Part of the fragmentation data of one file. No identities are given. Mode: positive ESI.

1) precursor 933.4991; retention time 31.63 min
[341.0569] 3 | [448.0300] 2 | [467.2564] 9 | [475.1685] 4
[507.2322] 3 | [516.2130] 4 | [549.2508] 4 | [713.0451] 1
[724.4859] 3 | [782.3109] 7 | [792.2843] 7 | [816.7518] 1
[830.4319] 2 | [869.3939] 2 | [877.5552] 12 | [880.6099] 2
[893.8915] 3 | [895.6426] 1 | [897.7845] 3 | [905.1796] 1
[915.1996] 1 | [917.7369] 2 | [923.9260] 3 | [924.3582] 7
[926.2266] 8 | [928.9188] 11 | [929.9980] 3 | [933.4915] 100

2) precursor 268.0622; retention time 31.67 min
[55.9339] 11 | [70.9568] 13 | [84.9735] 24 | [96.9727] 44
[122.9875] 42 | [125.0026] 17 | [126.9826] 15 | [127.0199] 11
[128.9987] 10 | [136.0581] 10 | [138.9817] 8 | [152.9955] 9
[153.0352] 14 | [154.9744] 13 | [157.0221] 13 | [161.9800] 13
[161.9962] 15 | [163.0056] 18 | [167.8609] 11 | [179.0103] 9
[181.0914] 12 | [181.9991] 11 | [183.0451] 100 | [195.1774] 7
[199.0445] 10 | [208.0818] 22 | [209.0250] 10 | [224.0664] 15

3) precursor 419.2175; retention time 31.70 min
[71.0855] 8 | [84.0777] 10 | [86.0956] 12 | [100.1132] 20
[108.0437] 6 | [110.0689] 13 | [115.1008] 5 | [137.0532] 10
[139.0693] 7 | [145.1013] 4 | [169.0829] 4 | [175.1177] 8
[191.0909] 7 | [207.0883] 6 | [239.1114] 5 | [243.0289] 7
[257.1631] 18 | [269.0499] 8 | [299.1401] 30 | [303.1669] 100
[304.1646] 5 | [355.0315] 8

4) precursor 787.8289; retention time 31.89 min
[158.0905] 1 | [175.1177] 1 | [519.1800] 1 | [779.3146] 1
[779.8093] 1 | [787.8266] 100

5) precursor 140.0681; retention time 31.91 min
[50.9527] 8 | [51.9389] 10 | [54.9466] 91 | [55.9443] 17
[56.0127] 4 | [56.9642] 6 | [57.0438] 18 | [57.9336] 7
[67.9329] 10 | [68.9437] 8 | [70.0286] 17 | [83.9289] 100
[94.9655] 10 | [95.9753] 14 | [96.0823] 8 | [140.0655] 12

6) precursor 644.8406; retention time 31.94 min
[86.0954] 14 | [110.0699] 12 | [129.1020] 27 | [131.1171] 18
[136.0749] 100 | [147.0429] 8 | [166.0627] 8 | [190.0584] 8
[218.1271] 9 | [226.1539] 13 | [227.1533] 8 | [255.1469] 16
[272.1701] 7 | [299.1365] 61 | [300.1406] 9 | [327.1312] 38
[471.8867] 16 | [472.2292] 8 | [481.2685] 8 | [545.3298] 7
[581.8258] 8 | [595.6428] 7 | [604.3116] 8 | [627.0680] 8
[635.8256] 12 | [640.0854] 12 | [640.3346] 7 | [644.8372] 87

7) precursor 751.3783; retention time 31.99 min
[120.0769] 4 | [166.0592] 3 | [251.1497] 3 | [264.1302] 6
[284.0895] 6 | [332.1947] 4 | [349.2230] 22 | [372.1352] 5
[421.2215] 3 | [422.2151] 4 | [505.0481] 2 | [535.3028] 3
[550.0591] 3 | [563.2882] 5 | [613.2318] 3 | [636.2803] 3
[636.3375] 3 | [638.2917] 3 | [674.3705] 4 | [690.2593] 8
[694.3973] 3 | [723.3450] 4 | [723.3790] 3 | [724.3848] 3
[733.3629] 16 | [734.1620] 3 | [734.3691] 4 | [751.3728] 100

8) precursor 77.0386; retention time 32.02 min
[45.9807] 100 | [46.9880] 52 | [51.0233] 72

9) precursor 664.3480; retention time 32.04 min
[120.0803] 7 | [129.0983] 11 | [141.9382] 7 | [159.0860] 3
[166.0539] 6 | [208.1453] 8 | [220.1428] 9 | [306.1256] 5
[349.2221] 24 | [350.2227] 6 | [402.0877] 6 | [493.2135] 7
[533.2580] 4 | [535.3026] 15 | [536.3122] 5 | [546.2912] 6
[572.6401] 4 | [579.2499] 24 | [580.2519] 9 | [580.6245] 5
[589.6342] 6 | [607.3129] 14 | [628.8411] 5 | [629.3202] 4
[636.3463] 17 | [654.8652] 4 | [655.3728] 5 | [664.3410] 100

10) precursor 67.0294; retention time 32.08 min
[40.0192] 86 | [41.0387] 100 | [49.9869] 10 | [65.0380] 29
[67.0300] 53

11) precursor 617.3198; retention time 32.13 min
[60.0568] 5 | [171.1121] 2 | [175.1120] 2 | [210.1603] 2
[234.1186] 1 | [321.2155] 2 | [342.1753] 2 | [372.1657] 1
[394.9589] 2 | [397.0819] 2 | [477.1718] 1 | [487.7184] 1
[495.6932] 2 | [512.2610] 2 | [526.1117] 1 | [549.2834] 2
[552.2593] 2 | [553.3590] 2 | [560.7849] 3 | [561.2819] 1
[604.6134] 2 | [608.3063] 2 | [609.3037] 3 | [609.6830] 2
[609.7587] 2 | [611.0073] 3 | [612.6334] 2 | [617.3190] 100

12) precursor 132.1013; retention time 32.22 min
[44.0501] 6 | [46.9870] 6 | [55.9350] 9 | [62.9828] 17
[67.9351] 100 | [71.9294] 6 | [86.0950] 4 | [90.9035] 17
[90.9773] 13 | [100.9329] 5

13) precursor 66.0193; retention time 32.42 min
[40.0274] 100

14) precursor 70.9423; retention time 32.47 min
[41.0383] 6 | [44.0500] 3 | [53.9389] 19 | [55.0529] 3
[55.9349] 16 | [70.9416] 100

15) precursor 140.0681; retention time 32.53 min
[43.0181] 5 | [53.0366] 4 | [54.9474] 100 | [67.0531] 8
[67.9345] 6 | [80.0597] 6 | [83.9297] 67 | [84.0789] 6
[95.9715] 5 | [96.0784] 13

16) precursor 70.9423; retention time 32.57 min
[41.0408] 15 | [43.0186] 100 | [43.0537] 15 | [44.0497] 31
[53.9394] 48 | [55.9344] 21 | [70.9422] 71

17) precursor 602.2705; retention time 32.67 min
[44.0500] 29 | [136.0773] 31 | [173.1302] 32 | [179.0512] 35
[191.1129] 13 | [236.2307] 21 | [266.1412] 26 | [284.1290] 13
[298.1308] 11 | [299.1424] 23 | [301.1132] 54 | [301.1456] 42
[302.1177] 71 | [302.1593] 49 | [332.1935] 12 | [333.1298] 13
[361.1485] 15 | [375.1195] 21 | [383.1559] 12 | [412.1562] 30
[416.6951] 14 | [455.2440] 25 | [502.1873] 12 | [560.4656] 11
[587.3150] 38 | [598.3330] 14 | [599.8193] 12 | [602.2646] 100

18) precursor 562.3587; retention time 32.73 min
[86.0966] 7 | [110.0720] 5 | [169.0852] 7 | [189.1234] 29
[199.1764] 8 | [223.1511] 6 | [227.1738] 17 | [304.0727] 6
[313.8922] 6 | [336.1895] 100 | [337.1921] 9 | [374.2363] 8
[387.1944] 7 | [401.1909] 6 | [449.2737] 14 | [459.2632] 10
[546.5518] 7 | [553.7338] 4 | [562.3560] 25

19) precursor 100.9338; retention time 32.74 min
[44.0501] 8 | [55.0553] 11 | [55.9348] 31 | [56.9425] 5
[72.0810] 8 | [72.9373] 100

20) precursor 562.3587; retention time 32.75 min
[45.0354] 7 | [120.0814] 15 | [121.0818] 6 | [126.0919] 8
[130.0831] 5 | [155.1044] 5 | [166.0884] 4 | [175.1116] 5
[189.1228] 44 | [210.1466] 6 | [227.1751] 22 | [262.0873] 7
[277.1559] 7 | [336.1913] 100 | [385.0617] 5 | [386.1099] 6
[397.1762] 5 | [403.6904] 6 | [449.2717] 9 | [481.1759] 8
[502.6037] 4 | [562.3604] 18

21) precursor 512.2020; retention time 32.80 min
[70.0633] 40 | [86.0595] 34 | [86.0949] 46 | [120.0625] 21
[169.0916] 52 | [173.0849] 38 | [182.0803] 49 | [217.1635] 27
[223.1506] 19 | [259.1432] 30 | [299.0973] 26 | [301.1166] 49
[304.0831] 45 | [331.1966] 26 | [341.1501] 77 | [355.1504] 56
[363.1175] 22 | [372.1653] 19 | [392.1094] 21 | [393.1816] 30
[421.0712] 27 | [438.1584] 19 | [439.0735] 27 | [445.0173] 47
[466.1982] 22 | [476.1740] 41 | [494.1949] 61 | [512.1978] 100

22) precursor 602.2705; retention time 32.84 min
[115.9539] 4 | [139.0825] 4 | [187.0910] 4 | [192.1183] 6
[238.1214] 4 | [243.1065] 5 | [255.1100] 11 | [256.1167] 8
[281.2242] 5 | [284.1050] 3 | [285.1248] 4 | [286.1240] 5
[299.1358] 11 | [300.1439] 31 | [301.1147] 64 | [301.1494] 27
[302.1192] 47 | [302.1558] 35 | [303.1217] 4 | [393.1365] 3
[394.1494] 6 | [411.1459] 12 | [412.1570] 17 | [413.1606] 5
[426.1435] 5 | [488.3157] 3 | [493.9338] 6 | [602.2665] 100

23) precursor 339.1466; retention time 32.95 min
[69.0692] 49 | [70.0656] 37 | [107.0863] 75 | [119.0446] 59
[119.0838] 39 | [120.0805] 100 | [121.0637] 97 | [125.0717] 52
[135.0014] 69 | [137.0533] 45 | [138.0669] 57 | [152.1405] 42
[161.0570] 63 | [166.0599] 98 | [171.1164] 39 | [175.1084] 53
[176.9841] 42 | [179.0678] 41 | [197.1273] 48 | [209.0784] 64
[219.1386] 37 | [225.0565] 54 | [241.1069] 49 | [251.1227] 98
[262.8861] 49 | [284.9211] 44 | [293.0561] 40 | [295.0842] 67

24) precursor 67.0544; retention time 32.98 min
[41.0392] 100 | [58.5594] 18 | [67.0546] 67

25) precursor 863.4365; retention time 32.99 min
[109.0267] 10 | [126.0530] 21 | [213.1573] 9 | [215.1013] 8
[229.1795] 9 | [275.1360] 7 | [435.2086] 12 | [443.2112] 13
[495.2545] 5 | [516.2660] 14 | [518.2210] 7 | [580.3504] 6
[609.2877] 13 | [631.2849] 13 | [632.2840] 7 | [648.3750] 9
[693.1569] 5 | [708.3277] 7 | [716.4004] 6 | [717.3905] 7
[726.3640] 41 | [744.3752] 30 | [745.3688] 5 | [773.3528] 23
[803.3618] 5 | [825.1238] 5 | [846.3539] 11 | [863.4381] 100

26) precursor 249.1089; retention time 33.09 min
[69.0686] 39 | [85.0182] 35 | [93.0703] 18 | [109.0622] 43
[109.1002] 50 | [111.0426] 69 | [129.8773] 85 | [145.0632] 32
[149.0432] 28 | [151.0740] 66 | [155.0101] 80 | [159.1127] 17
[160.0528] 28 | [160.8987] 45 | [165.1222] 43 | [170.1050] 67
[171.8871] 44 | [172.8588] 84 | [175.0709] 100 | [175.8662] 38
[177.9299] 14 | [185.1340] 54 | [185.9133] 79 | [185.9511] 21
[186.9794] 78 | [188.8330] 48 | [217.0311] 24 | [249.1121] 91

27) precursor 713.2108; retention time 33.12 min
[70.0671] 7 | [72.0796] 11 | [102.0546] 11 | [148.0766] 8
[208.1398] 12 | [226.1524] 9 | [288.9958] 14 | [303.0761] 4
[326.0145] 5 | [387.0497] 6 | [393.0080] 28 | [396.2280] 9
[411.0216] 9 | [471.1448] 4 | [500.2426] 10 | [533.1407] 12
[551.1608] 5 | [577.2094] 9 | [579.7382] 10 | [632.7171] 6
[650.8894] 16 | [667.0050] 11 | [681.0247] 5 | [681.2331] 5
[688.9626] 13 | [691.3054] 14 | [704.7375] 8 | [713.2095] 100

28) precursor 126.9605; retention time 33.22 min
[41.0392] 9 | [43.0183] 16 | [43.0290] 13 | [50.9544] 7
[51.9408] 7 | [53.0383] 7 | [53.9392] 35 | [54.9468] 23
[56.9351] 5 | [57.9352] 100 | [65.9402] 9 | [66.9493] 15
[67.0551] 15 | [67.9353] 6 | [68.0249] 10 | [68.0500] 10
[70.0658] 31 | [70.9424] 10 | [71.0687] 16 | [71.9298] 4
[79.0539] 5 | [85.0494] 6 | [85.9376] 7 | [98.9599] 16
[100.9573] 4

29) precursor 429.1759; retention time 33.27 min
[70.0658] 24 | [86.0966] 27 | [101.0692] 5 | [115.1320] 6
[129.0018] 8 | [130.1163] 5 | [154.0149] 5 | [210.9990] 5
[233.1535] 9 | [235.0916] 6 | [235.1323] 4 | [237.1389] 8
[245.1850] 6 | [252.1297] 6 | [253.0639] 8 | [253.1394] 100
[254.1449] 9 | [264.0335] 8 | [326.6663] 5 | [340.0832] 6
[341.0201] 5 | [346.1518] 9 | [363.1996] 8 | [383.0670] 7
[385.2151] 5 | [398.0795] 6 | [419.2378] 5 | [429.1790] 25

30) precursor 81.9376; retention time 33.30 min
[40.0272] 75 | [40.9870] 63 | [41.0389] 100 | [54.0414] 16

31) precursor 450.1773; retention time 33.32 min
[71.0125] 5 | [111.0776] 5 | [137.0592] 8 | [203.0694] 30
[219.0517] 4 | [274.1425] 100 | [275.1218] 9 | [275.1458] 10
[360.7843] 4 | [399.8588] 4 | [450.1778] 17

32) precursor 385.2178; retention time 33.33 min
[98.9820] 2 | [109.0652] 2 | [111.1172] 3 | [120.0784] 3
[125.1289] 3 | [137.0586] 5 | [167.0657] 3 | [171.0487] 6
[172.0521] 2 | [174.0876] 3 | [174.1253] 2 | [190.0818] 3
[202.1027] 3 | [217.0025] 10 | [218.0052] 3 | [218.9975] 4
[247.2433] 2 | [249.0172] 2 | [250.9979] 2 | [273.1560] 2
[288.1406] 4 | [297.0720] 4 | [306.1092] 2 | [307.0219] 5
[321.1418] 9 | [344.1049] 3 | [351.0685] 2 | [385.2171] 100

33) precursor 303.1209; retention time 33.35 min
[59.0504] 4 | [81.0708] 7 | [85.0272] 6 | [136.0767] 4
[159.0424] 21 | [177.0353] 5 | [181.0283] 5 | [184.9015] 7
[193.1589] 5 | [195.0640] 12 | [203.1003] 5 | [207.0223] 6
[207.0642] 100 | [214.1183] 6 | [229.1191] 6 | [245.1106] 4
[257.0863] 5 | [257.1176] 8 | [281.1471] 5 | [285.1098] 10

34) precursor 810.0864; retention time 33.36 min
[70.0665] 3 | [98.0604] 2 | [195.1145] 1 | [196.1112] 1
[230.1171] 1 | [238.1510] 1 | [263.0728] 1 | [316.1939] 1
[353.1209] 1 | [363.2022] 1 | [419.2420] 3 | [445.0196] 1
[445.2065] 1 | [446.1987] 2 | [499.7574] 1 | [560.3173] 1
[573.3010] 1 | [605.7853] 1 | [655.3187] 4 | [655.3784] 3
[656.3361] 1 | [723.7110] 2 | [760.7941] 1 | [778.0103] 1
[790.3888] 2 | [795.1053] 1 | [804.0748] 4 | [810.0862] 100

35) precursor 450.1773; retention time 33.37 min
[60.0805] 4 | [110.0685] 11 | [123.0838] 5 | [135.0016] 5
[162.0874] 4 | [175.0721] 10 | [186.1048] 6 | [203.0674] 21
[243.1324] 5 | [263.1219] 8 | [274.1431] 100 | [275.1242] 16
[275.1496] 20 | [279.1452] 6 | [279.8179] 5 | [338.0876] 4
[347.1732] 4 | [402.7035] 8 | [403.1776] 8 | [423.1015] 7
[440.1862] 6 | [450.1811] 15

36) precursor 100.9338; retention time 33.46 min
[44.0501] 7 | [55.0546] 12 | [55.9350] 25 | [56.9429] 4
[72.9374] 100

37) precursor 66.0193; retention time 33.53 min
[49.9440] 100 | [49.9684] 6

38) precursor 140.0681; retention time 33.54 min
[42.0326] 5 | [54.9476] 55 | [56.0568] 13 | [57.9346] 18
[68.9420] 16 | [69.0579] 10 | [83.9299] 100 | [95.9723] 13
[96.0799] 35 | [97.9384] 11 | [98.9360] 29 | [121.9665] 8
[122.0582] 6 | [140.0666] 8

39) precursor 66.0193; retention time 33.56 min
[40.0183] 100 | [66.0184] 68

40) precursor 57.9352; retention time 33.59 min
[42.0345] 52 | [43.0429] 20 | [44.0499] 2 | [57.9350] 100

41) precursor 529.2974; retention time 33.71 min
[70.0637] 6 | [81.0691] 18 | [86.0956] 9 | [113.0595] 23
[183.1450] 6 | [191.0885] 8 | [224.1289] 10 | [353.1161] 14
[353.1341] 9 | [353.1927] 8 | [354.1641] 14 | [385.1664] 8
[391.1511] 5 | [398.0555] 5 | [413.3180] 21 | [431.3377] 8
[442.2490] 6 | [447.1583] 7 | [468.2682] 22 | [488.3028] 8
[497.1191] 8 | [497.7454] 9 | [503.7269] 5 | [511.1212] 8
[511.1854] 15 | [511.2917] 100 | [512.2828] 17 | [529.2924] 74

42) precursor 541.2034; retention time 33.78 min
[40.9604] 10 | [70.0633] 9 | [81.0691] 12 | [84.0446] 8
[120.0776] 14 | [130.1052] 10 | [151.0746] 8 | [197.1275] 8
[239.0095] 14 | [279.0477] 7 | [285.1824] 15 | [289.0758] 11
[313.1735] 8 | [347.1545] 16 | [365.1293] 6 | [365.1659] 16
[365.1957] 12 | [369.1228] 7 | [393.1334] 11 | [408.0667] 9
[411.2581] 11 | [413.1599] 10 | [421.1637] 7 | [432.1759] 13
[473.0782] 8 | [477.1941] 8 | [484.7090] 13 | [541.1996] 100

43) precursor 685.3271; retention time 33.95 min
[72.0826] 4 | [90.9790] 4 | [169.1304] 4 | [180.1371] 5
[203.1177] 2 | [247.0729] 2 | [301.1136] 4 | [316.1267] 4
[328.1498] 5 | [351.9839] 2 | [355.0620] 4 | [425.2839] 2
[431.0693] 2 | [475.0524] 3 | [482.2060] 3 | [497.7853] 3
[532.6141] 2 | [547.2042] 6 | [596.3237] 4 | [596.9622] 3
[607.3698] 2 | [610.2968] 2 | [627.3140] 3 | [655.8514] 3
[657.3461] 5 | [670.3489] 2 | [675.1804] 5 | [685.3243] 100

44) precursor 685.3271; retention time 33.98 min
[115.0374] 18 | [221.0818] 19 | [226.1495] 13 | [233.1446] 8
[250.1261] 7 | [251.1468] 33 | [266.1086] 12 | [325.0764] 9
[408.2673] 5 | [441.2355] 10 | [446.7545] 5 | [453.8964] 14
[473.1536] 10 | [489.7366] 8 | [497.7728] 15 | [525.2266] 8
[533.0105] 10 | [563.1025] 10 | [579.2409] 25 | [584.5152] 40
[587.3962] 9 | [623.0173] 8 | [639.1384] 17 | [641.3198] 29
[655.8595] 24 | [664.3293] 5 | [676.3287] 19 | [685.3271] 100

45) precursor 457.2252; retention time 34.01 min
[44.0495] 94 | [79.0555] 39 | [84.0812] 41 | [86.0964] 91
[95.0501] 100 | [130.0626] 43 | [156.1091] 69 | [175.1209] 43
[201.1219] 44 | [211.0928] 39 | [257.1502] 56 | [264.1411] 45
[271.1768] 92 | [275.1244] 46 | [281.0333] 39 | [282.1212] 88
[285.0891] 46 | [297.0882] 48 | [315.9684] 44 | [322.1079] 60
[325.8629] 56 | [335.1566] 88 | [383.0805] 50 | [391.2368] 64
[399.0269] 40 | [407.2515] 54 | [424.8304] 47 | [434.2542] 45

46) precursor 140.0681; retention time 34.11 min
[43.0193] 8 | [53.9381] 9 | [54.9471] 100 | [57.0714] 7
[57.9360] 12 | [67.9348] 21 | [70.0734] 7 | [83.0486] 8
[83.9295] 65 | [94.9637] 4 | [96.0774] 7 | [97.9651] 5
[98.0161] 7 | [98.9360] 12 | [98.9604] 11 | [111.0693] 6

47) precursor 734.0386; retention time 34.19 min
[83.0604] 13 | [86.0591] 15 | [86.0953] 50 | [214.1542] 34
[224.1376] 12 | [242.1467] 74 | [299.1669] 32 | [337.1461] 15
[366.2481] 14 | [367.2323] 21 | [384.2556] 38 | [394.2445] 27
[412.2535] 36 | [480.2007] 12 | [499.7494] 20 | [500.2605] 20
[565.2935] 18 | [596.9555] 15 | [597.2834] 59 | [597.6181] 25
[605.7941] 15 | [655.3245] 23 | [728.0334] 45 | [728.1915] 12
[728.3646] 100 | [728.6973] 52 | [729.0199] 19 | [734.0327] 69

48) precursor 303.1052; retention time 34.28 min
[43.0180] 57 | [105.0726] 43 | [120.0789] 80 | [155.0693] 90
[155.0864] 92 | [172.1100] 42 | [173.9969] 65 | [180.0977] 66
[182.0880] 52 | [183.0616] 57 | [188.0360] 48 | [189.9856] 55
[190.9774] 100 | [212.1045] 60 | [214.0663] 49 | [214.0978] 62
[228.0844] 100 | [231.0277] 66 | [240.0939] 43 | [241.0445] 70
[241.0904] 56 | [243.1147] 67 | [257.1216] 52 | [260.1139] 49
[261.0385] 45 | [262.9989] 52 | [285.1030] 74 | [285.1211] 94

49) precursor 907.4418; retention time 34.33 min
[86.0968] 20 | [138.0575] 10 | [205.0904] 5 | [239.0987] 6
[294.1368] 19 | [330.0507] 18 | [371.1916] 8 | [372.1679] 15
[388.1335] 6 | [467.2491] 13 | [501.2210] 7 | [575.0757] 4
[586.2930] 11 | [614.2900] 20 | [631.3266] 3 | [641.2995] 6
[742.3536] 22 | [743.3575] 11 | [753.6877] 4 | [760.3470] 4
[772.9460] 7 | [793.6042] 8 | [834.4199] 5 | [863.6544] 17
[889.4200] 7 | [891.4124] 4 | [899.4125] 7 | [907.4346] 100

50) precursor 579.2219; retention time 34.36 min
[57.0699] 5 | [129.0984] 6 | [158.0930] 5 | [187.0360] 8
[192.9901] 8 | [253.1395] 4 | [301.1049] 100 | [302.1039] 6
[360.1345] 6 | [374.1295] 10 | [430.9147] 5 | [548.7986] 4

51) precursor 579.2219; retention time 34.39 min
[72.0821] 5 | [80.9433] 4 | [127.0746] 6 | [129.0990] 4
[130.0634] 6 | [179.8858] 5 | [185.0953] 8 | [187.0346] 26
[221.0919] 6 | [229.1283] 10 | [254.0753] 5 | [257.1367] 10
[301.1036] 100 | [314.9881] 8 | [318.1365] 8 | [353.1268] 6
[360.1329] 11 | [367.1766] 5 | [374.1339] 20 | [403.1331] 7
[446.2350] 5 | [491.9546] 5 | [562.0815] 7 | [563.7549] 5

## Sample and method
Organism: Homo sapiens
Instrument: 6545 Q-TOF LC/MS
Project: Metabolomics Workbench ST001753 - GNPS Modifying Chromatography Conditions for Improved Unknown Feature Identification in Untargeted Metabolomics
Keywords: GNPS
